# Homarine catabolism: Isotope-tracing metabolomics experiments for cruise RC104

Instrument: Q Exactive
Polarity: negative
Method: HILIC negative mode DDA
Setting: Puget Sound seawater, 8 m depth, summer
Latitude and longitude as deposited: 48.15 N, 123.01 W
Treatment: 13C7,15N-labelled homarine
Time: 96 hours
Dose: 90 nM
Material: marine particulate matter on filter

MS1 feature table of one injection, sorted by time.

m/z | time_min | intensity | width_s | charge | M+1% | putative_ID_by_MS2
91.0288 | 4.85 | 1.1e5 | 11 | - | - |
61.0004 | 4.88 | 1.2e5 | 14 | - | - |
209.9483 | 5.01 | 9.5e5 | 42 | 1 | 11 |
106.0397 | 5.03 | 1.2e6 | 5 | 1 | 5 |
107.0350 | 5.03 | 2.1e5 | 5 | - | - |
214.0807 | 5.03 | 1.3e5 | 17 | - | - |
61.9870 | 5.05 | 1.7e7 | 35 | 1 | 0 |
62.9960 | 5.05 | 1.9e6 | 156 | - | - |
146.9648 | 5.07 | 7.4e5 | 66 | - | - |
61.0167 | 5.07 | 1.5e5 | 8 | - | - |
211.9459 | 5.07 | 1.5e5 | 34 | - | - |
134.0460 | 5.14 | 1.3e6 | 31 | 1 | 6 |
61.0006 | 5.14 | 1.6e5 | 19 | - | - |
197.0420 | 5.20 | 1.4e5 | 29 | 1 | 10 |
61.0007 | 5.24 | 1.4e5 | 6 | - | - |
214.0808 | 5.24 | 1.3e5 | 10 | 1 | 13 |
214.0803 | 5.32 | 1.3e5 | 15 | 1 | 14 |
61.1150 | 5.39 | 1.2e5 | 11 | - | - |
61.9950 | 5.41 | 1.9e6 | 15 | - | - |
61.0007 | 5.47 | 1.4e5 | 10 | - | - |
61.0167 | 5.49 | 1.2e5 | 13 | - | - |
81.0445 | 5.55 | 3.8e5 | 298 | - | - |
106.0397 | 5.58 | 1.3e6 | 7 | - | - |
83.0237 | 5.58 | 4.5e5 | 5 | - | - |
109.0394 | 5.58 | 2.1e5 | 7 | - | - |
107.0350 | 5.58 | 2.0e5 | 7 | - | - |
91.0288 | 5.58 | 1.6e5 | 7 | - | - |
132.0555 | 5.58 | 1.2e5 | 13 | - | - |
61.9951 | 5.64 | 1.9e6 | 72 | 1 | 1 |
106.0397 | 5.66 | 9.5e5 | 5 | 1 | 6 |
61.1150 | 5.69 | 1.2e5 | 5 | - | - |
61.0004 | 5.71 | 1.3e5 | 13 | - | - |
62.9960 | 5.75 | 1.7e6 | 74 | - | - |
83.0237 | 5.77 | 3.9e5 | 6 | - | - |
82.0397 | 5.77 | 1.3e5 | 6 | - | - |
115.0387 | 5.79 | 1.5e5 | 178 | - | - |
61.0007 | 5.83 | 1.1e5 | 10 | - | - |
61.0167 | 5.86 | 1.2e5 | 14 | - | - |
111.0186 | 5.92 | 2.0e5 | 9 | - | - |
214.0809 | 5.98 | 1.4e5 | 22 | - | - |
91.0387 | 6.03 | 6.3e5 | 27 | - | - |
71.0125 | 6.05 | 2.1e5 | 28 | 1 | 4 |
172.0064 | 6.10 | 1.6e5 | 25 | 1 | 8 |
91.0288 | 6.10 | 1.3e5 | 8 | - | - |
106.0397 | 6.12 | 1.2e6 | 7 | 1 | 6 |
107.0350 | 6.12 | 1.8e5 | 7 | - | - |
132.0555 | 6.12 | 1.2e5 | 7 | - | - |
136.0392 | 6.14 | 5.3e5 | 24 | 1 | 8 |
214.0802 | 6.14 | 1.2e5 | 8 | - | - |
164.0706 | 6.17 | 3.8e5 | 16 | - | - | C9H11NO2 [M-H]-
144.0597 | 6.17 | 1.1e5 | 27 | - | - |
164.0707 | 6.23 | 4.5e5 | 11 | 1 | 10 | C9H11NO2 [M-H]-
61.0168 | 6.26 | 1.4e5 | 8 | - | - |
61.0007 | 6.28 | 1.3e5 | 12 | - | - |
306.0575 | 6.30 | 2.8e5 | 38 | 1 | 11 |
111.0187 | 6.32 | 8.6e5 | 29 | 1 | 6 |
214.0807 | 6.37 | 1.3e5 | 21 | - | - |
164.0706 | 6.41 | 3.9e5 | 20 | - | - | C9H11NO2 [M-H]-
243.0617 | 6.41 | 3.5e5 | 29 | - | - |
61.0167 | 6.47 | 1.3e5 | 14 | - | - |
89.0230 | 6.51 | 3.6e5 | 41 | - | - |
61.0004 | 6.67 | 1.2e5 | 15 | - | - |
61.9953 | 6.69 | 1.5e6 | 6 | - | - |
61.9952 | 6.85 | 1.5e6 | 8 | - | - |
152.0012 | 6.85 | 8.8e5 | 34 | - | - | C3H6NO4S-
61.9870 | 6.87 | 1.2e6 | 9 | - | - |
214.0809 | 6.89 | 1.3e5 | 29 | - | - |
61.0167 | 6.98 | 1.4e5 | 8 | - | - |
135.0300 | 7.00 | 9.8e5 | 24 | 1 | 7 | C5H3N4O-
157.0121 | 7.00 | 1.6e5 | 16 | - | - |
199.0369 | 7.04 | 3.5e5 | 45 | - | - |
61.0005 | 7.09 | 1.5e5 | 14 | - | - |
61.9951 | 7.11 | 1.8e6 | 22 | - | - |
62.9960 | 7.11 | 1.7e6 | 16 | - | - |
141.0181 | 7.11 | 2.3e5 | 42 | - | - |
61.9870 | 7.13 | 1.5e6 | 12 | - | - |
83.0237 | 7.13 | 3.9e5 | 14 | - | - |
82.0397 | 7.13 | 1.5e5 | 5 | - | - |
61.1150 | 7.16 | 1.2e5 | 19 | - | - |
214.0808 | 7.17 | 1.4e5 | 15 | - | - |
61.0167 | 7.17 | 1.4e5 | 9 | - | - |
61.9952 | 7.21 | 1.7e6 | 5 | - | - |
61.9870 | 7.30 | 1.5e6 | 11 | - | - |
61.0007 | 7.33 | 1.1e5 | 18 | - | - |
61.9951 | 7.35 | 1.6e6 | 4 | - | - |
283.1296 | 7.41 | 1.6e5 | 26 | 1 | 16 |
61.9953 | 7.43 | 1.6e6 | 8 | - | - |
61.9870 | 7.43 | 1.5e6 | 15 | - | - |
61.0167 | 7.46 | 1.1e5 | 11 | - | - |
61.9951 | 7.48 | 1.5e6 | 12 | - | - |
130.0861 | 7.48 | 6.4e5 | 40 | 1 | 7 |
61.9870 | 7.61 | 1.7e6 | 12 | - | - |
61.9952 | 7.61 | 1.4e6 | 7 | - | - |
61.9870 | 7.70 | 2.4e6 | 44 | - | - |
100.9843 | 7.77 | 2.1e5 | 308 | - | - |
178.0711 | 7.87 | 6.6e5 | 16 | 1 | 6 |
116.0704 | 7.90 | 4.4e5 | 18 | 1 | 6 |
128.0340 | 7.92 | 2.7e6 | 19 | 1 | 6 |
159.0288 | 7.92 | 2.1e5 | 26 | 1 | 7 |
161.0445 | 7.92 | 1.6e5 | 21 | 1 | 7 |
